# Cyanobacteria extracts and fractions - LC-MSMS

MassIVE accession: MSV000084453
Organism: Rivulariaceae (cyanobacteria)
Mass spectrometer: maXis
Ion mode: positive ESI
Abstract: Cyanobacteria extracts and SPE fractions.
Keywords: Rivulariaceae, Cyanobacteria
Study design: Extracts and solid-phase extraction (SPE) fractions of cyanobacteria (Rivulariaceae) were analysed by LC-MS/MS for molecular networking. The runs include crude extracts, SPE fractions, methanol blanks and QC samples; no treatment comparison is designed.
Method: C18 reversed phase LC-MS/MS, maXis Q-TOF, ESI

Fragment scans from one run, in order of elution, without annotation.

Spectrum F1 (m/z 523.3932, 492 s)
149.0189 <14.0>
184.8684 <82.2>
190.8785 <18.4>
284.7949 <26.8>
299.0455 <17.8>
300.0559 <16.5>
326.9505 <13.8>
346.7811 <27.2>
520.4357 <15.5>
521.3779 <31.2>
523.3953 <100.0>

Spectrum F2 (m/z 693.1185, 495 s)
142.9131 <0.8>
190.8804 <0.5>
223.0492 <0.9>
223.1553 <0.7>
225.0400 <0.9>
284.8025 <1.0>
299.0502 <0.9>
357.0572 <0.5>
417.0338 <0.6>
418.9853 <0.8>
419.9799 <0.6>
420.9972 <0.5>
489.0480 <0.6>
491.0509 <0.7>
633.1519 <0.8>
676.1007 <0.5>
691.4890 <0.8>
693.1191 <100.0>

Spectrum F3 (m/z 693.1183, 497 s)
73.0098 <0.5>
149.0177 <0.5>
223.0515 <0.6>
299.0509 <0.8>
301.0469 <0.7>
359.0269 <0.6>
402.9731 <0.7>
419.9889 <0.7>
476.9865 <0.5>
491.0516 <0.8>
634.1522 <0.6>
675.1033 <0.6>
691.4559 <0.5>
693.1191 <100.0>

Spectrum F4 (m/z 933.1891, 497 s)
184.8698 <1.6>
225.0281 <1.3>
284.8035 <1.1>
299.0468 <2.5>
356.0615 <1.0>
357.0526 <1.2>
359.0217 <1.3>
361.6765 <0.8>
373.0881 <1.1>
415.0343 <1.5>
416.0259 <1.0>
417.0236 <1.6>
418.9877 <1.1>
448.1204 <0.8>
477.0062 <1.4>
490.0497 <1.2>
707.1742 <2.2>
708.1710 <1.3>
709.1631 <1.5>
930.2238 <3.2>
931.2282 <1.3>
931.6584 <1.0>
933.1880 <100.0>

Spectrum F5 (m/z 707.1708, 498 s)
223.0456 <2.6>
224.0482 <0.9>
225.0396 <1.1>
281.0379 <0.6>
283.0353 <0.7>
284.9962 <1.2>
285.9960 <0.7>
286.9940 <0.9>
299.0491 <2.1>
300.0511 <1.1>
301.0473 <1.1>
341.0082 <0.6>
342.0091 <0.5>
343.0061 <0.6>
355.0604 <2.8>
356.0616 <2.7>
357.0585 <4.7>
358.0588 <1.6>
359.0208 <1.2>
359.0576 <0.6>
360.0197 <1.1>
361.0184 <1.8>
371.0908 <0.9>
372.0928 <0.8>
373.0883 <1.2>
429.0786 <0.5>
431.0808 <1.4>
707.1703 <100.0>

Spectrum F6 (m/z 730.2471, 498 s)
184.0512 <16.9>
223.0474 <36.1>
225.0264 <21.5>
239.0787 <14.7>
281.0364 <19.9>
284.9944 <23.5>
285.0239 <32.1>
297.0669 <16.9>
299.0511 <24.9>
320.3192 <29.9>
341.0072 <24.5>
355.0623 <100.0>
356.0586 <44.7>
357.0593 <19.7>
359.0182 <42.7>
360.0211 <19.2>
361.0130 <15.2>
371.0938 <36.1>
372.0942 <18.7>
429.0822 <45.8>
430.0838 <23.0>
445.1148 <16.2>
467.0984 <77.1>
468.1015 <31.4>
469.0941 <20.3>
541.1182 <82.3>
542.1179 <31.3>
543.1157 <16.1>

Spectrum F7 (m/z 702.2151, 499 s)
149.0196 <7.6>
167.0323 <7.2>
223.0455 <37.7>
224.0462 <7.9>
225.0255 <14.5>
266.9842 <8.9>
281.0371 <13.7>
284.9964 <24.6>
285.9968 <6.8>
297.0698 <9.8>
299.0492 <41.0>
300.0501 <11.6>
301.0467 <6.1>
341.0075 <14.2>
342.0089 <5.1>
355.0604 <100.0>
356.0612 <36.1>
357.0583 <19.2>
359.0193 <41.1>
360.0193 <12.7>
361.0174 <7.3>
371.0919 <24.3>
372.0935 <9.7>
373.0847 <5.9>
429.0825 <24.8>
430.0830 <9.3>
431.0806 <5.3>
445.1147 <7.4>

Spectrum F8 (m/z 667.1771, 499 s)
73.0104 <8.4>
147.0401 <8.2>
149.0196 <19.4>
167.0318 <17.6>
207.0127 <6.2>
221.0659 <12.0>
225.0250 <25.5>
226.0251 <5.1>
239.0779 <23.9>
240.0796 <5.2>
266.9843 <7.6>
281.0367 <6.2>
284.9963 <18.1>
299.0495 <16.3>
300.0495 <5.7>
341.0077 <40.8>
342.0079 <13.8>
343.0010 <8.5>
355.0605 <30.1>
356.0615 <11.0>
357.0583 <5.3>
359.0191 <100.0>
360.0197 <31.3>
361.0173 <17.7>
418.9885 <6.1>
429.0819 <27.2>
430.0836 <11.0>
431.0801 <7.3>

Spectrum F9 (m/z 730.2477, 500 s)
149.0207 <12.9>
167.0323 <11.9>
223.0450 <37.0>
225.0258 <16.9>
239.0784 <19.4>
281.0363 <11.0>
284.9972 <25.1>
285.0231 <29.7>
299.0492 <32.0>
300.0501 <11.5>
341.0067 <24.7>
355.0599 <100.0>
356.0612 <46.6>
357.0584 <23.8>
359.0190 <63.8>
360.0206 <29.9>
361.0166 <20.2>
371.0924 <37.6>
372.0955 <13.1>
429.0819 <44.1>
430.0833 <25.8>
431.0814 <18.2>
467.0968 <44.9>
468.0985 <25.6>
469.0985 <11.9>
541.1188 <38.0>
542.1204 <20.8>
543.1191 <12.1>

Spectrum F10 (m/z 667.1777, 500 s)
73.0106 <10.1>
147.0400 <10.5>
149.0196 <21.1>
167.0322 <17.7>
207.0132 <7.2>
221.0662 <14.4>
225.0250 <27.6>
226.0258 <5.3>
239.0780 <24.4>
240.0793 <5.4>
266.9842 <8.4>
281.0375 <7.9>
284.9964 <19.9>
299.0490 <17.7>
341.0078 <48.6>
342.0082 <15.3>
343.0023 <9.9>
355.0607 <32.6>
356.0612 <10.8>
357.0583 <6.3>
359.0193 <100.0>
360.0199 <32.6>
361.0175 <18.3>
400.9776 <5.1>
418.9889 <5.8>
429.0826 <27.7>
430.0833 <11.4>
431.0811 <6.7>

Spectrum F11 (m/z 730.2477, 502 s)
149.0191 <15.3>
167.0327 <14.3>
223.0455 <41.3>
225.0242 <16.1>
239.0782 <14.0>
266.9836 <11.4>
281.0372 <11.6>
284.9965 <25.4>
285.0223 <19.3>
299.0499 <34.9>
300.0489 <12.5>
341.0085 <21.0>
342.0086 <12.9>
355.0612 <100.0>
356.0618 <39.6>
357.0583 <22.5>
359.0196 <69.3>
360.0194 <35.6>
361.0176 <17.8>
371.0933 <24.9>
429.0827 <44.2>
430.0824 <27.4>
431.0816 <17.1>
445.1123 <11.1>
467.0975 <38.0>
468.0991 <14.9>
541.1179 <29.4>
542.1187 <13.1>

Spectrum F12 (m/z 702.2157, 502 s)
73.0105 <6.1>
149.0195 <7.9>
167.0321 <7.3>
223.0458 <38.8>
224.0463 <8.2>
225.0258 <15.9>
266.9843 <11.0>
281.0375 <16.8>
284.9965 <26.6>
285.9977 <6.3>
297.0694 <9.6>
299.0495 <42.5>
300.0499 <11.1>
341.0080 <18.8>
342.0080 <5.9>
355.0605 <100.0>
356.0612 <34.8>
357.0589 <18.6>
359.0194 <37.8>
360.0200 <13.4>
361.0174 <7.6>
371.0924 <23.2>
372.0931 <8.5>
373.0837 <6.2>
429.0826 <22.5>
430.0835 <9.6>
431.0815 <5.8>
445.1140 <6.4>

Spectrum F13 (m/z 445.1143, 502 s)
73.0104 <34.2>
91.0242 <10.4>
147.0401 <29.7>
149.0195 <73.6>
150.0211 <9.0>
151.0176 <4.2>
167.0324 <62.6>
168.0332 <10.4>
207.0129 <16.0>
223.0452 <8.3>
225.0249 <62.4>
226.0258 <14.9>
227.0180 <6.0>
239.0787 <4.2>
281.0359 <4.6>
284.9963 <8.5>
299.0492 <12.2>
324.9753 <22.6>
325.9756 <7.9>
341.0078 <50.9>
342.0084 <15.5>
342.9901 <26.8>
343.9883 <8.6>
344.9829 <5.3>
359.0187 <100.0>
360.0201 <35.7>
361.0170 <19.3>
362.0179 <5.6>

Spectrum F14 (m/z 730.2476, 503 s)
223.0460 <43.0>
224.0459 <13.0>
225.0248 <15.9>
281.0364 <14.7>
284.9970 <19.2>
285.0226 <28.0>
297.0683 <14.1>
299.0478 <44.2>
320.3183 <30.9>
341.0090 <24.9>
355.0598 <100.0>
356.0600 <41.4>
357.0579 <25.3>
359.0191 <79.8>
360.0197 <34.1>
361.0205 <16.0>
371.0912 <29.5>
372.0940 <13.3>
429.0816 <33.6>
430.0828 <14.4>
431.0824 <11.2>
445.1160 <12.8>
467.0966 <77.1>
468.0987 <20.4>
469.0962 <20.3>
541.1166 <55.8>
542.1191 <28.7>
543.1160 <10.9>

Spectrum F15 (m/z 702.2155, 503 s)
73.0102 <7.4>
149.0197 <7.6>
167.0322 <7.6>
223.0455 <39.8>
224.0464 <8.0>
225.0257 <16.5>
266.9846 <9.4>
281.0372 <15.7>
284.9964 <28.8>
285.9967 <7.1>
297.0690 <10.1>
299.0492 <42.4>
300.0498 <11.2>
301.0469 <6.0>
341.0072 <14.1>
355.0603 <100.0>
356.0611 <35.4>
357.0589 <18.9>
359.0193 <39.1>
360.0196 <12.0>
361.0178 <8.6>
371.0929 <23.0>
372.0930 <8.7>
373.0776 <4.7>
429.0829 <20.9>
430.0825 <10.3>
431.0813 <5.5>
445.1139 <5.2>

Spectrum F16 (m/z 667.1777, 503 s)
73.0102 <12.8>
91.0242 <4.7>
147.0399 <9.8>
149.0194 <19.6>
167.0323 <24.5>
207.0138 <5.6>
221.0658 <12.5>
225.0246 <27.7>
239.0780 <24.8>
240.0787 <6.7>
266.9838 <6.5>
281.0370 <7.1>
284.9962 <21.4>
299.0489 <18.4>
300.0503 <5.3>
341.0072 <38.0>
342.0093 <11.3>
342.9989 <8.6>
355.0608 <30.6>
356.0609 <11.7>
359.0186 <100.0>
360.0192 <32.7>
361.0182 <17.1>
400.9779 <5.0>
418.9886 <6.7>
429.0829 <21.8>
430.0829 <10.3>
431.0833 <5.1>

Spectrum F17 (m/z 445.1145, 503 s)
73.0106 <43.3>
74.0126 <5.4>
91.0228 <5.8>
147.0404 <35.1>
148.0405 <7.8>
149.0194 <70.9>
150.0191 <12.0>
151.0171 <5.5>
167.0316 <71.1>
168.0356 <9.9>
207.0127 <26.8>
223.0453 <6.5>
225.0252 <70.8>
226.0272 <15.3>
227.0061 <7.4>
284.9948 <9.6>
299.0497 <7.5>
324.9758 <30.2>
325.9807 <9.4>
341.0083 <46.5>
342.0067 <17.4>
342.9907 <29.5>
343.9880 <14.4>
355.0656 <6.3>
359.0191 <100.0>
360.0202 <43.4>
361.0187 <34.5>
443.3256 <6.4>

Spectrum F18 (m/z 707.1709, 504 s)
149.0196 <0.7>
223.0451 <2.9>
224.0451 <1.1>
225.0271 <1.1>
225.0402 <1.1>
281.0372 <1.0>
283.0363 <0.8>
284.9973 <1.5>
285.9964 <0.8>
286.9928 <1.4>
299.0500 <3.2>
300.0507 <1.5>
301.0473 <2.2>
341.0099 <0.7>
343.0069 <0.9>
355.0609 <3.8>
356.0614 <3.3>
357.0580 <6.0>
358.0586 <1.7>
359.0184 <1.6>
360.0208 <1.6>
361.0161 <2.4>
371.0923 <1.0>
372.0935 <0.9>
373.0918 <1.3>
429.0824 <0.8>
431.0831 <1.5>
707.1707 <100.0>

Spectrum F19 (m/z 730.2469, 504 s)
149.0211 <12.4>
167.0335 <22.8>
184.0515 <16.7>
223.0446 <30.1>
225.0270 <15.5>
239.0786 <20.8>
264.2568 <19.9>
281.0380 <28.3>
284.9982 <15.9>
285.0256 <20.3>
299.0484 <36.3>
300.0526 <12.2>
320.3196 <73.3>
341.0105 <19.5>
355.0604 <100.0>
356.0611 <33.0>
359.0198 <49.5>
360.0180 <35.8>
371.0913 <24.2>
429.0840 <31.2>
430.0802 <12.3>
445.1158 <12.5>
467.0978 <47.2>
468.1011 <19.3>
469.0901 <16.6>
541.1190 <62.1>
542.1167 <25.3>
543.1190 <16.9>

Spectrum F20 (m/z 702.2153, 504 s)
73.0105 <5.3>
149.0198 <8.2>
167.0321 <8.7>
223.0453 <41.6>
224.0456 <8.9>
225.0256 <16.3>
266.9840 <8.8>
281.0383 <15.5>
284.9957 <29.6>
285.9964 <6.6>
297.0691 <9.0>
299.0490 <46.7>
300.0502 <11.9>
301.0462 <6.2>
341.0077 <14.6>
355.0602 <100.0>
356.0617 <37.7>
357.0583 <20.3>
359.0196 <42.6>
360.0191 <13.6>
361.0176 <9.0>
371.0924 <25.0>
372.0923 <9.4>
373.0834 <5.2>
429.0832 <22.3>
430.0824 <11.9>
431.0808 <5.8>
445.1136 <7.3>

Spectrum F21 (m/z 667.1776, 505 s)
73.0104 <10.6>
91.0242 <5.6>
147.0398 <7.6>
149.0196 <18.7>
167.0318 <19.7>
207.0132 <6.5>
221.0658 <13.4>
225.0249 <27.5>
226.0253 <4.7>
239.0783 <24.5>
240.0809 <6.9>
266.9839 <4.4>
284.9951 <18.9>
299.0488 <18.3>
300.0497 <4.7>
341.0078 <38.5>
342.0076 <11.9>
343.0009 <6.7>
355.0592 <29.2>
356.0602 <9.9>
357.0589 <5.7>
359.0189 <100.0>
360.0191 <34.2>
361.0170 <16.1>
418.9897 <5.9>
429.0820 <25.7>
430.0834 <9.2>
431.0796 <5.4>

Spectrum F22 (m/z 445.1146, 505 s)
73.0102 <22.3>
91.0243 <5.7>
147.0399 <21.0>
148.0399 <5.0>
149.0200 <54.4>
150.0217 <7.7>
167.0320 <36.2>
168.0315 <7.9>
184.8648 <5.8>
207.0133 <19.7>
223.0448 <12.0>
225.0248 <57.2>
226.0266 <16.7>
227.0161 <8.8>
266.9833 <8.7>
284.9955 <11.1>
299.0489 <10.2>
324.9771 <30.0>
341.0071 <46.6>
342.0105 <15.0>
342.9894 <31.0>
343.9877 <7.8>
344.9850 <5.7>
355.0630 <6.7>
359.0188 <100.0>
360.0176 <27.5>
361.0174 <21.0>
362.0110 <5.4>

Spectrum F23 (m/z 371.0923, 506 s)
73.0108 <16.5>
91.0242 <9.6>
149.0193 <20.2>
162.8817 <7.2>
167.0308 <17.1>
169.0093 <6.3>
207.0136 <15.3>
223.0449 <6.5>
225.0244 <37.7>
226.0231 <11.6>
227.0182 <6.2>
250.9519 <9.0>
265.0025 <6.2>
266.9859 <30.8>
267.9867 <13.6>
268.9638 <41.6>
269.9613 <11.9>
281.0396 <15.8>
283.0191 <9.2>
284.0177 <9.0>
284.9959 <100.0>
285.9966 <28.0>
286.9940 <22.9>
299.0498 <57.2>
303.0051 <15.2>
342.9891 <6.8>
355.0586 <14.7>
368.4202 <9.4>

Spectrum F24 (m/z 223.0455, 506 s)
96.9066 <4.6>
135.0534 <4.9>
137.9356 <4.3>
151.0008 <5.1>
155.9479 <4.6>
162.9445 <9.1>
169.0108 <10.7>
170.1963 <4.1>
190.9798 <93.2>
191.9811 <10.2>
192.9759 <10.3>
196.9572 <8.4>
198.9698 <5.2>
207.0131 <100.0>
208.0164 <6.7>
208.9925 <98.4>
209.9943 <14.4>
210.9909 <9.8>
212.9867 <5.6>

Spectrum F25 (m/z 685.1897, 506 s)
73.0108 <15.0>
91.0249 <7.7>
149.0192 <16.4>
167.0311 <12.2>
223.0460 <59.9>
224.0464 <10.6>
225.0261 <26.4>
239.0801 <9.2>
266.9839 <13.9>
281.0367 <12.6>
284.9962 <44.7>
285.9960 <9.2>
299.0491 <37.7>
300.0506 <12.0>
341.0072 <36.8>
342.0061 <9.8>
355.0592 <100.0>
356.0609 <41.8>
357.0604 <21.9>
359.0196 <97.4>
360.0200 <27.6>
361.0180 <13.7>
371.0924 <25.5>
372.0930 <10.4>
373.0799 <7.9>
429.0815 <36.5>
430.0853 <14.5>
431.0784 <8.6>

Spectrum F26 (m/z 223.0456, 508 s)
151.0025 <5.3>
190.9808 <68.5>
191.9800 <7.8>
207.0137 <80.7>
208.9927 <100.0>
209.9951 <7.3>
210.9847 <8.6>
212.9884 <6.6>

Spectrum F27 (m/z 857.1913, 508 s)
90.9432 <0.7>
137.0290 <0.7>
190.8792 <0.9>
223.0487 <2.7>
225.0470 <0.7>
226.9383 <0.7>
284.7962 <0.7>
299.0446 <1.6>
300.0414 <0.9>
301.0547 <1.6>
352.7943 <0.8>
355.0643 <2.2>
357.0568 <3.7>
360.0208 <1.1>
371.0861 <0.9>
372.0937 <0.8>
429.0825 <1.3>
430.0760 <0.9>
431.0885 <1.3>
447.1155 <0.7>
633.1638 <0.7>
707.1833 <0.7>
709.1700 <0.9>
853.7816 <0.7>
855.2153 <2.3>
855.3940 <0.7>
857.1893 <100.0>

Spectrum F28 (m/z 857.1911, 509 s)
149.0194 <0.7>
223.0449 <3.1>
225.0250 <0.7>
281.0387 <1.3>
299.0472 <1.6>
300.0471 <0.9>
301.0500 <1.7>
341.0050 <0.7>
355.0607 <2.2>
356.0628 <1.4>
357.0584 <2.3>
358.0596 <0.6>
361.0204 <0.7>
371.0891 <0.8>
372.0966 <0.8>
373.0883 <0.7>
429.0780 <0.6>
430.0829 <0.9>
431.0823 <1.7>
853.5962 <0.6>
855.2186 <1.6>
857.1906 <100.0>

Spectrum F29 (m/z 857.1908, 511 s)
80.9142 <0.7>
199.1206 <0.8>
223.0455 <3.0>
224.0455 <0.8>
225.0218 <0.7>
284.7953 <0.9>
284.9952 <1.6>
297.0753 <0.8>
299.0456 <3.7>
300.0439 <0.8>
355.0612 <3.3>
356.0617 <2.1>
357.0595 <2.2>
359.0211 <1.5>
361.0149 <1.0>
371.0949 <1.3>
372.0873 <0.7>
373.0841 <0.9>
429.0843 <1.7>
430.0862 <0.8>
431.0823 <1.6>
432.0858 <0.8>
446.7124 <0.8>
633.1538 <0.9>
634.1597 <0.7>
855.2088 <2.0>
855.6423 <0.8>
857.1926 <100.0>

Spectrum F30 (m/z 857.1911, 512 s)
73.0117 <0.5>
199.1133 <0.7>
223.0461 <1.9>
224.0468 <1.3>
225.0453 <0.7>
281.0373 <0.6>
285.0024 <0.5>
286.0020 <0.7>
299.0518 <1.4>
300.0467 <0.6>
301.0470 <0.5>
341.0008 <1.4>
352.7883 <0.6>
355.0592 <3.5>
356.0612 <3.7>
357.0551 <3.0>
359.0155 <0.9>
360.0179 <0.5>
373.0961 <0.5>
429.0862 <1.0>
430.0852 <1.1>
431.0830 <1.8>
434.0729 <0.7>
707.1747 <0.6>
721.1903 <0.6>
723.1791 <0.6>
855.2092 <1.3>
857.1902 <100.0>

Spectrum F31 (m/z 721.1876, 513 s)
87.0281 <1.3>
223.0454 <1.5>
225.0463 <0.8>
237.0588 <1.1>
238.0665 <0.8>
239.0607 <1.0>
284.8025 <1.5>
286.9935 <1.2>
297.0661 <0.6>
301.0439 <1.6>
314.0638 <0.8>
315.0666 <1.0>
355.0577 <2.2>
356.0603 <2.7>
357.0592 <3.5>
359.0202 <1.8>
360.0113 <0.7>
361.0189 <1.6>
369.0766 <2.3>
370.0757 <2.6>
371.0805 <2.7>
372.0833 <1.1>
373.0863 <1.0>
377.0260 <0.7>
430.0769 <0.7>
445.0983 <0.9>
719.6327 <0.7>
721.1863 <100.0>

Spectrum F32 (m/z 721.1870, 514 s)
223.0449 <1.7>
225.0240 <1.3>
225.0452 <1.1>
237.0651 <0.8>
239.0627 <1.1>
283.0339 <0.9>
284.9959 <2.0>
285.9962 <0.9>
286.9958 <2.2>
299.0494 <2.2>
300.0492 <0.8>
301.0464 <0.9>
313.0677 <2.0>
355.0641 <1.6>
356.0586 <1.4>
357.0608 <2.9>
359.0142 <1.6>
361.0160 <2.3>
369.0781 <1.5>
370.0795 <1.0>
371.0765 <2.9>
373.0927 <0.8>
374.0237 <0.8>
375.0370 <0.9>
387.1090 <0.9>
445.1040 <0.8>
718.5366 <0.8>
721.1859 <100.0>

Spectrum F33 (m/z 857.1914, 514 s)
185.8635 <1.0>
223.0456 <2.1>
225.0455 <1.7>
284.7986 <1.0>
297.0778 <1.4>
299.0442 <1.1>
355.0582 <1.2>
357.0580 <1.5>
359.0292 <1.0>
359.0508 <1.2>
360.0119 <2.5>
380.1914 <1.0>
416.0305 <1.5>
429.0879 <2.2>
430.0779 <1.6>
431.0791 <2.6>
542.1542 <1.1>
633.1492 <1.3>
721.1867 <5.9>
722.1813 <4.7>
723.1859 <2.5>
724.1844 <1.2>
855.1898 <2.5>
855.2180 <2.7>
857.1929 <100.0>

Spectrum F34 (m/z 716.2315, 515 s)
223.0471 <71.4>
225.0270 <17.7>
237.0625 <30.7>
239.0400 <15.9>
266.9829 <16.1>
284.8024 <20.6>
295.0569 <18.7>
299.0103 <13.4>
299.0525 <54.3>
313.0612 <19.0>
341.0121 <14.4>
355.0619 <100.0>
356.0581 <38.1>
357.0558 <17.2>
359.0190 <46.4>
360.0186 <14.3>
361.0192 <19.1>
369.0787 <77.4>
370.0730 <28.5>
371.0853 <25.7>
372.0775 <15.4>
373.0363 <24.2>
385.1075 <27.6>
430.0818 <21.7>
443.1044 <16.5>
713.5080 <26.0>
714.0016 <15.7>
714.5001 <21.4>

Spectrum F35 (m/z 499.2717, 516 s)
184.8680 <15.3>
252.8566 <4.4>
285.8015 <3.4>
346.7736 <3.6>
441.2210 <6.2>
497.3753 <10.9>
499.2697 <100.0>

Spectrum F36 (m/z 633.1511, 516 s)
184.8668 <4.4>
224.0477 <3.8>
225.0218 <4.3>
226.8601 <4.5>
226.9323 <2.6>
266.9836 <3.4>
283.0493 <2.6>
284.7998 <3.7>
299.0495 <5.8>
319.3138 <2.1>
355.0590 <5.7>
356.0648 <5.1>
357.0575 <6.4>
358.0626 <2.7>
361.0231 <2.1>
431.0905 <2.4>
613.5220 <2.3>
629.5059 <2.4>
630.5081 <4.8>
631.4501 <3.7>
631.5282 <4.5>
633.1497 <100.0>

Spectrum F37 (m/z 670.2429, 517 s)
73.0082 <12.6>
147.0409 <15.1>
149.0196 <27.4>
167.0321 <21.7>
221.0648 <16.2>
225.0245 <34.2>
226.0245 <11.8>
237.0604 <21.0>
239.0784 <48.9>
240.0807 <13.2>
281.0378 <15.9>
284.9955 <45.5>
299.0506 <30.6>
301.0458 <13.2>
311.2815 <15.3>
341.0081 <47.8>
355.0589 <48.2>
356.0586 <25.9>
357.0573 <17.0>
359.0204 <100.0>
360.0185 <39.3>
361.0188 <22.0>
418.9871 <14.6>
429.0812 <29.4>
430.0868 <12.6>
499.2690 <13.1>
622.0297 <15.7>
668.6198 <16.8>

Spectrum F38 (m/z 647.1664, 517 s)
73.0099 <1.9>
223.0431 <2.6>
224.0468 <1.9>
225.0266 <2.6>
237.0619 <13.8>
238.0627 <6.1>
239.0607 <8.8>
266.9823 <1.9>
267.9853 <1.8>
283.0357 <2.1>
284.9963 <3.8>
285.9981 <3.4>
286.9936 <3.8>
299.0499 <5.3>
300.0515 <4.1>
301.0477 <7.1>
355.0611 <10.2>
356.0608 <9.4>
357.0574 <18.2>
358.0594 <4.9>
359.0178 <2.6>
360.0196 <2.4>
361.0206 <4.7>
371.0919 <2.2>
372.0924 <2.3>
373.0888 <3.7>
431.0814 <2.0>
647.1655 <100.0>

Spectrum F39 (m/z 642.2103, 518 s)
73.0107 <5.0>
149.0203 <5.8>
167.0315 <5.2>
223.0455 <20.3>
224.0446 <4.5>
225.0259 <13.8>
237.0620 <78.7>
238.0632 <15.9>
239.0734 <8.2>
266.9846 <11.2>
281.0370 <14.7>
284.9961 <33.0>
285.9955 <9.1>
297.0694 <6.7>
299.0487 <44.4>
300.0497 <12.4>
301.0457 <7.0>
341.0076 <8.9>
355.0602 <100.0>
356.0612 <36.7>
357.0575 <17.4>
359.0182 <20.4>
360.0178 <7.6>
371.0917 <17.5>
372.0934 <5.1>
373.0793 <4.6>
429.0807 <8.5>
430.0833 <4.8>

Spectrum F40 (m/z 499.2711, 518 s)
158.9390 <4.9>
162.1173 <2.3>
162.8840 <3.1>
184.8710 <3.3>
185.8702 <3.5>
252.8571 <2.5>
284.8017 <4.7>
285.8031 <2.4>
441.3392 <3.1>
496.3917 <2.5>
497.3825 <10.4>
499.2726 <100.0>

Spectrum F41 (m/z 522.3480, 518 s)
125.0656 <29.3>
158.9386 <31.5>
167.0337 <30.4>
168.0375 <23.9>
169.8965 <24.3>
177.1487 <24.3>
184.8703 <48.5>
190.8804 <31.9>
225.0261 <40.6>
252.8623 <31.2>
254.2299 <39.1>
281.0340 <45.3>
298.3337 <32.6>
299.0486 <100.0>
300.0470 <29.3>
310.0937 <38.4>
327.2202 <25.4>
344.9684 <58.3>
346.9661 <32.2>
353.1231 <23.9>
485.3594 <23.9>
519.3342 <27.9>
519.3972 <59.0>
520.4245 <25.7>

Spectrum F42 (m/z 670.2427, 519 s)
73.0106 <24.3>
149.0205 <32.1>
163.0365 <21.8>
167.0316 <38.4>
181.0479 <18.0>
221.0671 <16.1>
225.0226 <44.0>
237.0608 <48.3>
238.0660 <16.0>
239.0784 <51.3>
281.0384 <23.2>
284.9974 <44.8>
299.0471 <48.8>
300.0446 <15.8>
311.0871 <15.1>
311.2795 <15.4>
341.0094 <19.8>
342.0129 <21.5>
355.0596 <100.0>
356.0621 <42.1>
357.0592 <18.9>
359.0189 <67.7>
360.0189 <26.6>
361.0170 <16.0>
371.0876 <18.0>
418.9882 <17.7>
429.0822 <17.4>
467.1000 <19.2>

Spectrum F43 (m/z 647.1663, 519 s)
73.0109 <1.6>
223.0452 <3.6>
224.0477 <1.6>
225.0336 <1.9>
237.0627 <12.0>
238.0642 <5.0>
239.0598 <7.6>
268.9814 <1.5>
281.0374 <2.1>
282.0379 <1.5>
283.0352 <2.0>
284.9959 <4.3>
285.9949 <2.9>
286.9939 <3.9>
299.0504 <6.4>
300.0490 <3.6>
301.0475 <6.0>
355.0600 <9.1>
356.0611 <8.9>
357.0586 <18.3>
358.0589 <4.7>
359.0210 <2.3>
360.0198 <1.9>
361.0171 <3.3>
371.0928 <1.6>
373.0880 <2.9>
431.0811 <2.3>
647.1659 <100.0>

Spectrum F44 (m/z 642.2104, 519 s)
73.0107 <6.0>
149.0194 <5.7>
167.0320 <4.7>
223.0454 <21.6>
224.0464 <5.5>
225.0255 <13.2>
237.0620 <77.7>
238.0630 <15.9>
239.0669 <7.7>
266.9840 <11.6>
281.0374 <14.3>
284.9962 <33.9>
285.9965 <8.1>
297.0694 <6.0>
299.0490 <41.7>
300.0498 <12.0>
301.0471 <5.8>
341.0081 <8.4>
355.0605 <100.0>
356.0610 <35.2>
357.0584 <18.4>
359.0190 <22.4>
360.0200 <7.5>
371.0920 <15.7>
372.0929 <6.8>
373.0830 <4.5>
429.0818 <9.6>
430.0833 <4.8>

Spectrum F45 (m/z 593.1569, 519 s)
73.0103 <17.4>
91.0248 <5.0>
147.0396 <7.3>
149.0190 <20.3>
167.0318 <18.7>
221.0655 <23.0>
222.0661 <5.3>
225.0248 <6.9>
239.0779 <41.3>
240.0787 <8.0>
266.9846 <28.9>
267.9851 <6.8>
281.0369 <19.6>
284.9961 <71.9>
285.9962 <20.3>
286.9939 <10.0>
299.0489 <46.9>
300.0497 <11.7>
301.0479 <6.7>
303.0089 <7.7>
344.9659 <7.4>
355.0606 <100.0>
356.0610 <33.2>
357.0580 <17.3>
400.9777 <11.7>
415.0308 <5.2>
418.9881 <17.3>
419.9894 <6.9>

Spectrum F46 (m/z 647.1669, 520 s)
149.0191 <1.6>
223.0444 <3.0>
225.0379 <2.1>
237.0617 <9.9>
238.0629 <6.0>
239.0605 <8.7>
240.0606 <1.6>
268.9789 <1.4>
281.0387 <1.9>
282.0388 <1.4>
283.0351 <2.0>
284.9974 <4.0>
285.9972 <1.6>
286.9938 <3.2>
299.0496 <6.0>
300.0487 <4.3>
301.0481 <4.1>
355.0606 <8.5>
356.0614 <5.9>
357.0584 <14.7>
358.0591 <4.8>
359.0204 <2.6>
360.0214 <1.5>
361.0157 <4.7>
373.0884 <1.9>
375.0859 <1.3>
431.0845 <1.5>
647.1661 <100.0>

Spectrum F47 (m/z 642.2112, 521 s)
73.0103 <8.6>
149.0195 <6.9>
167.0308 <6.9>
223.0462 <23.6>
224.0474 <4.5>
225.0254 <15.3>
237.0623 <92.2>
238.0649 <18.5>
239.0735 <12.4>
266.9838 <13.5>
281.0368 <17.1>
284.9964 <38.8>
285.9973 <9.7>
297.0695 <6.5>
299.0480 <50.3>
300.0499 <16.7>
301.0473 <7.4>
341.0089 <7.8>
355.0601 <100.0>
356.0605 <42.7>
357.0592 <18.6>
359.0196 <32.0>
360.0201 <7.2>
371.0934 <15.9>
372.0943 <7.2>
373.0836 <9.8>
429.0843 <12.4>
640.4460 <18.8>

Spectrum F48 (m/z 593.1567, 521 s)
73.0093 <18.5>
91.0237 <7.1>
149.0200 <27.3>
167.0324 <17.9>
184.8671 <7.6>
221.0655 <24.7>
225.0243 <9.6>
239.0780 <51.6>
266.9877 <14.1>
267.9889 <10.1>
281.0369 <15.1>
282.0404 <6.9>
284.8028 <7.8>
284.9953 <90.2>
285.9940 <25.2>
286.9924 <15.7>
299.0486 <60.4>
300.0485 <15.6>
301.0477 <12.5>
310.2947 <8.9>
344.9646 <12.5>
355.0605 <100.0>
356.0619 <28.8>
357.0633 <19.4>
400.9749 <15.9>
418.9904 <14.9>
419.9910 <9.7>
590.4323 <25.2>

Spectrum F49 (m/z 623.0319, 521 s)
125.9646 <3.8>
289.9291 <5.2>
331.9435 <9.6>
351.9517 <9.5>
353.9470 <4.7>
373.9534 <4.0>
393.9626 <15.2>
413.9720 <7.0>
415.9648 <11.2>
455.9831 <15.1>
457.9774 <5.5>
475.9883 <18.2>
477.9859 <30.9>
478.9900 <3.9>
540.0037 <92.2>
541.0062 <9.6>
558.0151 <28.9>
623.0328 <100.0>

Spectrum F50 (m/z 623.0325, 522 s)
125.9633 <4.6>
269.9225 <4.2>
289.9300 <6.2>
290.9151 <4.6>
331.9426 <12.8>
351.9494 <6.6>
353.9454 <4.8>
393.9622 <19.0>
413.9713 <13.2>
415.9656 <11.8>
455.9828 <16.2>
457.9766 <5.4>
475.9889 <19.1>
477.9857 <32.7>
478.9832 <4.4>
540.0034 <88.8>
541.0035 <8.6>
558.0162 <26.0>
623.0322 <100.0>

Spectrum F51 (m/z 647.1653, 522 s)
149.0196 <2.6>
223.0460 <3.4>
225.0262 <4.1>
226.0281 <2.1>
237.0614 <13.2>
238.0625 <6.3>
239.0603 <9.8>
266.9855 <2.6>
268.9841 <2.2>
281.0359 <2.2>
282.0366 <2.7>
283.0383 <2.4>
284.9955 <4.6>
286.9947 <8.3>
299.0504 <4.3>
300.0512 <4.1>
301.0431 <4.0>
343.0019 <2.4>
355.0623 <7.2>
356.0629 <8.0>
357.0583 <15.1>
359.0249 <2.9>
361.0136 <4.7>
372.0866 <2.7>
373.0895 <4.0>
431.0852 <3.3>
645.5094 <2.5>
647.1663 <100.0>
